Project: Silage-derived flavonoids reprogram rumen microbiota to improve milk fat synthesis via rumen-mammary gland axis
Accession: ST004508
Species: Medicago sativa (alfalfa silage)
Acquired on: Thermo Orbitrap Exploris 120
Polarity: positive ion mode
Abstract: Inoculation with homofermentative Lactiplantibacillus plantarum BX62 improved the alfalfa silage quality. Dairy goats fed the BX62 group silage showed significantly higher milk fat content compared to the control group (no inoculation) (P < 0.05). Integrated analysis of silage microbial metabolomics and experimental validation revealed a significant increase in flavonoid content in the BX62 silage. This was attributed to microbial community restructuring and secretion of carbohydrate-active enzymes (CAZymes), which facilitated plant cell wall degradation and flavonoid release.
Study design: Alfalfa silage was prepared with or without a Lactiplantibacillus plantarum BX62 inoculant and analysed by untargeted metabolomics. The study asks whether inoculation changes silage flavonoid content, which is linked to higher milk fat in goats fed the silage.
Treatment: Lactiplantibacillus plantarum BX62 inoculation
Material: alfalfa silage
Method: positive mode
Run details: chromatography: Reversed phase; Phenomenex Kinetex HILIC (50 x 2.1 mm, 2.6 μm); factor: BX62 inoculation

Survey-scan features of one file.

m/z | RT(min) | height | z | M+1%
351.158 | 2.63 | 5.8e6 | 1 | 15
156.102 | 2.63 | 2.0e6 | - | -
305.063 | 2.63 | 1.7e6 | - | -
225.110 | 2.63 | 1.6e6 | - | -
354.145 | 2.63 | 1.5e6 | - | -
128.107 | 2.63 | 4.1e6 | 1 | 9
373.127 | 2.63 | 2.0e6 | 1 | 18
234.135 | 2.63 | 1.6e6 | - | -
219.099 | 2.63 | 1.5e6 | - | -
584.272 | 2.63 | 1.4e6 | 1 | 33
171.101 | 2.63 | 1.4e6 | - | -
236.131 | 2.63 | 1.4e6 | - | -
305.022 | 2.63 | 1.3e6 | - | -
179.034 | 2.64 | 5.0e6 | 1 | 10
179.106 | 2.64 | 2.2e6 | - | -
158.117 | 2.64 | 1.5e6 | - | -
204.123 | 2.65 | 7.4e6 | 1 | 6
392.229 | 2.65 | 1.2e6 | - | -
226.105 | 2.65 | 5.5e6 | 1 | 11
351.069 | 2.65 | 5.1e6 | 1 | 14
227.091 | 2.65 | 4.9e6 | 1 | 14
429.163 | 2.65 | 3.7e6 | 1 | 25
407.181 | 2.65 | 3.6e6 | - | -
332.113 | 2.65 | 1.6e6 | - | -
232.191 | 2.66 | 7.2e6 | 1 | 13
408.180 | 2.66 | 3.4e6 | - | -
311.076 | 2.66 | 2.0e6 | - | -
305.222 | 2.66 | 1.7e6 | 1 | 26
697.272 | 2.67 | 9.0e6 | 1 | 39
262.128 | 2.67 | 1.4e6 | - | -
244.097 | 2.67 | 1.3e6 | - | -
231.113 | 2.67 | 5.1e6 | - | -
186.112 | 2.67 | 3.7e6 | - | -
401.201 | 2.67 | 2.6e6 | 2 | 45
375.127 | 2.67 | 2.5e6 | 1 | 16
399.128 | 2.67 | 2.3e6 | 1 | 21
289.082 | 2.67 | 1.9e6 | - | -
346.235 | 2.67 | 1.9e6 | - | -
271.071 | 2.67 | 1.8e6 | - | -
332.207 | 2.67 | 1.7e6 | - | -
237.112 | 2.68 | 7.4e6 | 1 | 14
163.075 | 2.68 | 3.3e6 | 1 | 13
293.079 | 2.68 | 3.2e6 | - | -
389.217 | 2.68 | 2.4e6 | - | -
304.129 | 2.68 | 1.7e6 | - | -
173.132 | 2.68 | 1.3e6 | - | -
131.049 | 2.68 | 1.3e6 | - | -
559.216 | 2.69 | 6.5e6 | 1 | 30
280.107 | 2.69 | 5.2e6 | 2 | 28
227.164 | 2.69 | 3.9e6 | 1 | 12
801.397 | 2.69 | 3.6e6 | 1 | 41
239.128 | 2.69 | 2.0e6 | - | -
308.222 | 2.69 | 1.6e6 | - | -
341.196 | 2.69 | 1.4e6 | - | -
521.260 | 2.69 | 1.3e6 | - | -
774.352 | 2.69 | 1.2e6 | 1 | 32
670.329 | 2.70 | 2.9e6 | 1 | 31
166.033 | 2.70 | 1.6e6 | - | -
193.122 | 2.70 | 1.5e6 | - | -
245.095 | 2.70 | 1.4e6 | - | -
585.289 | 2.70 | 9.1e6 | 1 | 27
547.333 | 2.70 | 6.2e6 | 1 | 27
285.160 | 2.70 | 2.4e6 | 1 | 22
234.076 | 2.70 | 2.3e6 | - | -
675.284 | 2.70 | 2.0e6 | 1 | 36
251.125 | 2.70 | 1.8e6 | - | -
336.192 | 2.70 | 1.3e6 | - | -
290.042 | 2.71 | 5.1e6 | 1 | 16
257.138 | 2.71 | 3.4e6 | 1 | 15
347.033 | 2.71 | 1.3e6 | - | -
279.120 | 2.72 | 7.3e6 | 1 | 13
330.173 | 2.72 | 7.2e6 | 1 | 19
505.180 | 2.72 | 3.1e6 | 1 | 27
344.254 | 2.72 | 2.2e6 | - | -
524.140 | 2.72 | 2.1e6 | 1 | 55
259.152 | 2.72 | 1.9e6 | - | -
103.086 | 2.72 | 1.3e6 | - | -
196.094 | 2.72 | 8.1e6 | 1 | 8
233.121 | 2.72 | 4.0e6 | 1 | 11
341.138 | 2.72 | 3.0e6 | 1 | 24
510.179 | 2.72 | 2.7e6 | 1 | 28
317.207 | 2.72 | 2.0e6 | - | -
581.150 | 2.72 | 1.5e6 | - | -
267.604 | 2.72 | 1.2e6 | - | -
613.341 | 2.73 | 9.1e6 | 1 | 30
207.138 | 2.73 | 6.6e6 | 1 | 12
591.359 | 2.73 | 2.7e6 | 1 | 28
425.157 | 2.73 | 2.3e6 | - | -
491.203 | 2.73 | 1.7e6 | 1 | 28
86.096 | 2.74 | 8.3e6 | - | -
629.315 | 2.74 | 5.1e6 | 1 | 29
302.150 | 2.74 | 4.3e6 | 1 | 18
237.134 | 2.74 | 4.1e6 | - | -
282.156 | 2.74 | 3.9e6 | - | -
233.128 | 2.74 | 1.3e6 | - | -
279.170 | 2.74 | 9.6e6 | 1 | 15
270.074 | 2.74 | 7.0e6 | 1 | 11
485.211 | 2.74 | 4.8e6 | 1 | 22
291.084 | 2.74 | 4.4e6 | 1 | 13
444.178 | 2.74 | 2.7e6 | 1 | 19
313.162 | 2.74 | 2.4e6 | - | -
325.139 | 2.74 | 2.3e6 | - | -
345.144 | 2.74 | 2.2e6 | - | -
459.206 | 2.74 | 1.7e6 | 2 | 63
293.100 | 2.74 | 1.7e6 | - | -
415.234 | 2.74 | 1.6e6 | - | -
327.064 | 2.74 | 1.4e6 | - | -
221.078 | 2.75 | 1.3e6 | - | -
277.118 | 2.76 | 7.8e6 | 1 | 16
561.195 | 2.76 | 4.0e6 | 1 | 28
673.341 | 2.76 | 2.4e6 | 1 | 35
318.196 | 2.76 | 2.1e6 | 2 | 35
299.100 | 2.76 | 1.7e6 | - | -
267.145 | 2.76 | 1.6e6 | - | -
428.239 | 2.76 | 1.2e6 | - | -
652.412 | 2.77 | 6.6e6 | 1 | 28
657.367 | 2.77 | 4.1e6 | 1 | 34
401.160 | 2.77 | 3.4e6 | 1 | 21
305.136 | 2.77 | 2.2e6 | 1 | 23
556.239 | 2.77 | 1.9e6 | - | -
553.189 | 2.77 | 1.8e6 | 1 | 25
447.162 | 2.77 | 1.7e6 | - | -
409.161 | 2.77 | 1.5e6 | - | -
300.180 | 2.77 | 1.4e6 | - | -
310.165 | 2.77 | 1.4e6 | - | -
289.155 | 2.77 | 1.3e6 | - | -
541.153 | 2.77 | 1.3e6 | - | -
266.146 | 2.77 | 1.3e6 | - | -
480.169 | 2.77 | 8.1e6 | 1 | 24
498.271 | 2.78 | 3.6e6 | 1 | 29
123.525 | 2.78 | 3.4e6 | - | -
696.438 | 2.78 | 2.6e6 | 1 | 37
241.143 | 2.78 | 1.3e6 | - | -
132.531 | 2.78 | 1.3e6 | - | -
701.394 | 2.79 | 1.7e6 | 1 | 35
263.089 | 2.79 | 7.7e6 | 1 | 10
313.154 | 2.79 | 4.8e6 | 1 | 14
303.134 | 2.79 | 3.9e6 | 1 | 16
262.016 | 2.79 | 2.6e6 | - | -
494.149 | 2.79 | 2.5e6 | 1 | 32
186.044 | 2.79 | 2.0e6 | - | -
340.209 | 2.79 | 1.9e6 | 2 | 38
192.995 | 2.79 | 1.9e6 | - | -
248.164 | 2.79 | 1.8e6 | - | -
195.102 | 2.79 | 1.8e6 | - | -
271.152 | 2.79 | 1.7e6 | - | -
246.044 | 2.79 | 1.6e6 | - | -
307.115 | 2.80 | 9.4e6 | 1 | 15
395.095 | 2.80 | 9.1e6 | 1 | 21
285.133 | 2.80 | 4.1e6 | - | -
191.107 | 2.80 | 2.7e6 | - | -
241.106 | 2.80 | 2.4e6 | - | -
211.097 | 2.80 | 2.2e6 | - | -
184.097 | 2.80 | 2.0e6 | - | -
340.187 | 2.80 | 1.7e6 | - | -
703.259 | 2.80 | 1.5e6 | 1 | 43
343.223 | 2.80 | 1.5e6 | - | -
223.095 | 2.80 | 1.3e6 | - | -
323.089 | 2.80 | 1.2e6 | - | -
362.222 | 2.80 | 1.2e6 | - | -
411.069 | 2.80 | 1.5e6 | - | -
493.134 | 2.80 | 1.4e6 | - | -
266.161 | 2.81 | 7.4e6 | 1 | 10
308.153 | 2.81 | 7.2e6 | 1 | 18
314.196 | 2.81 | 4.6e6 | 1 | 17
238.107 | 2.81 | 3.4e6 | - | -
403.136 | 2.81 | 3.2e6 | 1 | 21
179.070 | 2.81 | 2.9e6 | - | -
390.140 | 2.81 | 2.8e6 | - | -
362.163 | 2.81 | 2.4e6 | - | -
197.081 | 2.81 | 1.9e6 | - | -
540.190 | 2.81 | 1.9e6 | 1 | 27
663.190 | 2.81 | 1.8e6 | 1 | 31
260.089 | 2.81 | 1.7e6 | - | -
322.165 | 2.81 | 1.6e6 | - | -
250.130 | 2.81 | 1.6e6 | - | -
658.235 | 2.81 | 1.5e6 | - | -
169.122 | 2.81 | 1.5e6 | - | -
265.084 | 2.81 | 1.4e6 | - | -
187.133 | 2.81 | 1.4e6 | - | -
253.107 | 2.82 | 4.8e6 | - | -
581.151 | 2.82 | 2.3e6 | 1 | 26
275.089 | 2.82 | 2.1e6 | - | -
587.138 | 2.82 | 1.8e6 | 1 | 29
127.112 | 2.82 | 1.5e6 | - | -
261.037 | 2.82 | 1.3e6 | - | -
267.157 | 2.82 | 4.6e6 | 1 | 16
318.181 | 2.82 | 2.6e6 | 1 | 18
237.110 | 2.82 | 1.8e6 | - | -
230.102 | 2.82 | 1.3e6 | - | -
208.097 | 2.83 | 7.1e6 | 1 | 13
257.100 | 2.83 | 5.1e6 | 1 | 11
230.079 | 2.83 | 4.1e6 | 1 | 14
376.198 | 2.83 | 3.5e6 | 1 | 19
171.138 | 2.83 | 1.6e6 | - | -
283.152 | 2.83 | 1.3e6 | - | -
302.196 | 2.83 | 1.3e6 | - | -
501.173 | 2.83 | 1.3e6 | - | -
510.179 | 2.84 | 2.1e6 | 1 | 28
194.081 | 2.84 | 1.9e6 | - | -
436.212 | 2.84 | 1.7e6 | - | -
358.270 | 2.84 | 1.3e6 | - | -
85.076 | 2.85 | 4.7e6 | - | -
287.147 | 2.85 | 1.6e6 | - | -
361.140 | 2.85 | 1.4e6 | - | -
183.065 | 2.85 | 1.4e6 | - | -
374.217 | 2.85 | 1.3e6 | - | -
242.175 | 2.85 | 4.9e6 | 1 | 12
338.163 | 2.85 | 1.8e6 | - | -
307.129 | 2.86 | 9.0e6 | 1 | 16
239.089 | 2.86 | 6.0e6 | 1 | 11
158.117 | 2.86 | 5.9e6 | 1 | 10
621.216 | 2.86 | 1.9e6 | 1 | 34
793.255 | 2.86 | 1.8e6 | 1 | 37
167.107 | 2.86 | 1.5e6 | - | -
185.117 | 2.86 | 1.3e6 | - | -
429.235 | 2.86 | 1.2e6 | - | -
332.153 | 2.86 | 9.2e6 | 1 | 16
225.110 | 2.86 | 9.0e6 | 1 | 13
292.191 | 2.86 | 7.9e6 | 1 | 18
409.183 | 2.86 | 7.9e6 | 1 | 22
404.228 | 2.86 | 6.8e6 | 1 | 22
248.092 | 2.86 | 4.8e6 | 1 | 13
304.058 | 2.86 | 3.2e6 | - | -
425.157 | 2.86 | 2.3e6 | 1 | 24
242.079 | 2.86 | 2.3e6 | - | -
463.124 | 2.86 | 2.0e6 | 1 | 25
279.144 | 2.86 | 2.0e6 | - | -
487.215 | 2.86 | 1.7e6 | - | -
389.121 | 2.86 | 1.7e6 | - | -
261.133 | 2.86 | 1.7e6 | - | -
303.042 | 2.86 | 1.6e6 | - | -
122.027 | 2.86 | 1.5e6 | - | -
299.112 | 2.86 | 1.5e6 | - | -
202.086 | 2.86 | 1.5e6 | - | -
429.152 | 2.86 | 1.5e6 | - | -
363.155 | 2.86 | 1.4e6 | - | -
340.248 | 2.86 | 1.2e6 | - | -
211.132 | 2.87 | 7.5e6 | 1 | 14
475.158 | 2.87 | 5.8e6 | 1 | 27
321.094 | 2.87 | 3.6e6 | 1 | 15
317.100 | 2.87 | 2.5e6 | - | -
193.122 | 2.87 | 2.2e6 | - | -
431.170 | 2.87 | 1.9e6 | - | -
332.222 | 2.87 | 1.9e6 | - | -
379.151 | 2.87 | 1.4e6 | - | -
322.037 | 2.87 | 1.4e6 | - | -
265.047 | 2.87 | 1.3e6 | - | -
471.163 | 2.87 | 1.3e6 | - | -
109.101 | 2.88 | 4.2e6 | - | -
225.076 | 2.88 | 3.9e6 | - | -
167.070 | 2.88 | 3.7e6 | - | -
269.136 | 2.88 | 3.4e6 | - | -
251.125 | 2.88 | 2.8e6 | - | -
229.143 | 2.88 | 2.0e6 | - | -
172.133 | 2.88 | 1.8e6 | - | -
503.190 | 2.88 | 1.6e6 | - | -
471.126 | 2.88 | 1.4e6 | - | -
538.230 | 2.88 | 1.4e6 | - | -
316.129 | 2.88 | 3.7e6 | 1 | 18
311.183 | 2.88 | 2.8e6 | - | -
223.133 | 2.88 | 2.7e6 | - | -
393.204 | 2.88 | 2.3e6 | 2 | 54
210.110 | 2.88 | 1.8e6 | - | -
443.131 | 2.88 | 1.7e6 | - | -
170.117 | 2.88 | 1.3e6 | - | -
543.184 | 2.88 | 1.2e6 | - | -
185.081 | 2.89 | 4.8e6 | - | -
409.111 | 2.89 | 2.1e6 | - | -
401.202 | 2.90 | 5.1e6 | 2 | 45
263.125 | 2.90 | 3.6e6 | - | -
141.091 | 2.90 | 3.2e6 | - | -
510.199 | 2.90 | 1.8e6 | 1 | 27
801.397 | 2.90 | 9.0e6 | 1 | 43
591.205 | 2.90 | 7.1e6 | 1 | 28
292.027 | 2.90 | 4.6e6 | 1 | 10
785.402 | 2.90 | 3.1e6 | 1 | 49
319.118 | 2.90 | 3.0e6 | - | -
387.154 | 2.90 | 2.6e6 | - | -
191.143 | 2.90 | 2.6e6 | - | -
595.216 | 2.90 | 2.5e6 | 1 | 32
542.214 | 2.90 | 1.8e6 | - | -
276.054 | 2.90 | 1.5e6 | - | -
586.250 | 2.90 | 1.3e6 | - | -
365.171 | 2.91 | 4.4e6 | 1 | 22
415.114 | 2.91 | 3.9e6 | 1 | 23
311.128 | 2.91 | 3.4e6 | 1 | 23
314.111 | 2.91 | 2.5e6 | - | -
323.127 | 2.91 | 1.7e6 | - | -
333.053 | 2.91 | 1.6e6 | - | -
218.175 | 2.91 | 1.6e6 | - | -
260.103 | 2.91 | 1.5e6 | - | -
304.129 | 2.92 | 7.5e6 | 1 | 14
360.203 | 2.92 | 7.4e6 | 1 | 18
213.146 | 2.92 | 3.2e6 | - | -
191.164 | 2.92 | 2.6e6 | - | -
609.195 | 2.92 | 2.5e6 | 1 | 35
394.185 | 2.92 | 1.7e6 | - | -
345.143 | 2.92 | 1.5e6 | - | -
163.075 | 2.92 | 1.5e6 | - | -
155.143 | 2.92 | 1.3e6 | - | -
313.198 | 2.92 | 6.2e6 | 1 | 13
697.272 | 2.92 | 5.8e6 | 1 | 39
193.049 | 2.92 | 5.7e6 | 1 | 10
246.116 | 2.92 | 3.3e6 | - | -
348.274 | 2.92 | 3.0e6 | 1 | 18
257.136 | 2.92 | 2.3e6 | - | -
329.171 | 2.92 | 1.3e6 | - | -
293.148 | 2.92 | 1.3e6 | - | -
237.110 | 2.93 | 3.2e6 | - | -
179.106 | 2.93 | 2.5e6 | - | -
323.159 | 2.93 | 2.1e6 | - | -
369.131 | 2.93 | 1.4e6 | - | -
233.985 | 2.93 | 4.4e6 | - | -
408.165 | 2.93 | 3.6e6 | - | -
297.112 | 2.93 | 3.0e6 | 1 | 20
711.288 | 2.93 | 3.0e6 | 1 | 48
273.167 | 2.93 | 2.9e6 | - | -
343.117 | 2.93 | 2.7e6 | 1 | 19
309.111 | 2.93 | 2.6e6 | - | -
345.192 | 2.93 | 1.9e6 | - | -
481.186 | 2.93 | 1.5e6 | - | -
498.272 | 2.93 | 1.4e6 | - | -
218.012 | 2.93 | 1.2e6 | - | -
327.123 | 2.94 | 6.7e6 | - | -
355.118 | 2.94 | 5.0e6 | 1 | 20
350.163 | 2.94 | 4.1e6 | 1 | 15
429.095 | 2.94 | 3.4e6 | 1 | 26
382.209 | 2.94 | 2.5e6 | - | -
322.132 | 2.94 | 2.0e6 | - | -
220.097 | 2.94 | 1.9e6 | - | -
411.090 | 2.94 | 1.8e6 | - | -
201.054 | 2.94 | 1.3e6 | - | -
1005.214 | 2.94 | 1.3e6 | 1 | 54
401.157 | 2.95 | 8.0e6 | 1 | 22
331.154 | 2.95 | 4.2e6 | - | -
241.068 | 2.95 | 3.1e6 | - | -
366.158 | 2.95 | 2.2e6 | - | -
380.174 | 2.95 | 2.0e6 | - | -
362.163 | 2.95 | 1.9e6 | - | -
439.317 | 2.95 | 1.8e6 | - | -
236.113 | 2.95 | 1.4e6 | - | -
273.112 | 2.95 | 1.3e6 | - | -
355.223 | 2.95 | 7.1e6 | 1 | 19
373.233 | 2.95 | 5.9e6 | 1 | 23
625.226 | 2.95 | 5.9e6 | 1 | 31
577.204 | 2.95 | 2.6e6 | 1 | 33
639.205 | 2.95 | 2.4e6 | 1 | 37
366.097 | 2.95 | 2.2e6 | - | -
367.197 | 2.95 | 1.9e6 | - | -
537.212 | 2.95 | 1.5e6 | 1 | 38
271.096 | 2.95 | 1.5e6 | - | -
459.245 | 2.96 | 4.7e6 | 1 | 22
330.098 | 2.96 | 4.0e6 | 1 | 16
247.130 | 2.96 | 2.6e6 | - | -
415.149 | 2.96 | 1.9e6 | - | -
352.165 | 2.96 | 1.9e6 | - | -
975.203 | 2.96 | 1.7e6 | 1 | 45
269.173 | 2.96 | 1.7e6 | - | -
328.121 | 2.96 | 1.6e6 | - | -
567.221 | 2.96 | 1.5e6 | 1 | 30
102.034 | 2.96 | 1.3e6 | - | -
620.271 | 2.96 | 1.3e6 | - | -
221.078 | 2.96 | 1.3e6 | - | -
308.116 | 2.97 | 5.9e6 | 1 | 11
192.102 | 2.97 | 5.4e6 | 1 | 12
248.131 | 2.97 | 4.6e6 | 1 | 13
307.092 | 2.97 | 3.7e6 | 1 | 15
459.163 | 2.97 | 3.6e6 | 1 | 22
379.150 | 2.97 | 3.2e6 | 1 | 19
393.166 | 2.97 | 3.1e6 | - | -
415.135 | 2.97 | 3.0e6 | 1 | 22
412.219 | 2.97 | 2.1e6 | - | -
345.133 | 2.97 | 2.1e6 | - | -
120.081 | 2.97 | 1.8e6 | - | -
348.203 | 2.97 | 1.3e6 | - | -
185.539 | 2.97 | 1.3e6 | - | -
272.143 | 2.97 | 1.3e6 | - | -
603.170 | 2.97 | 1.2e6 | 1 | 42
329.053 | 2.97 | 8.7e6 | 1 | 15
417.154 | 2.97 | 6.4e6 | 1 | 26
463.123 | 2.97 | 6.3e6 | 1 | 25
273.087 | 2.97 | 6.2e6 | 1 | 18
241.104 | 2.97 | 5.0e6 | 1 | 11
79.042 | 2.97 | 2.8e6 | - | -
276.063 | 2.97 | 2.0e6 | - | -
679.261 | 2.97 | 1.7e6 | 1 | 47
219.101 | 2.98 | 7.5e6 | 1 | 16
199.096 | 2.98 | 2.8e6 | - | -
445.183 | 2.98 | 2.7e6 | 1 | 21
303.122 | 2.98 | 1.8e6 | - | -
440.228 | 2.98 | 1.7e6 | - | -
263.127 | 2.98 | 1.7e6 | - | -
364.179 | 2.98 | 1.3e6 | - | -
165.091 | 2.98 | 1.3e6 | - | -
350.232 | 2.98 | 1.3e6 | - | -
214.180 | 2.99 | 4.8e6 | 1 | 11
399.154 | 2.99 | 3.6e6 | 1 | 19
471.126 | 2.99 | 1.3e6 | - | -
377.171 | 2.99 | 5.3e6 | 1 | 23
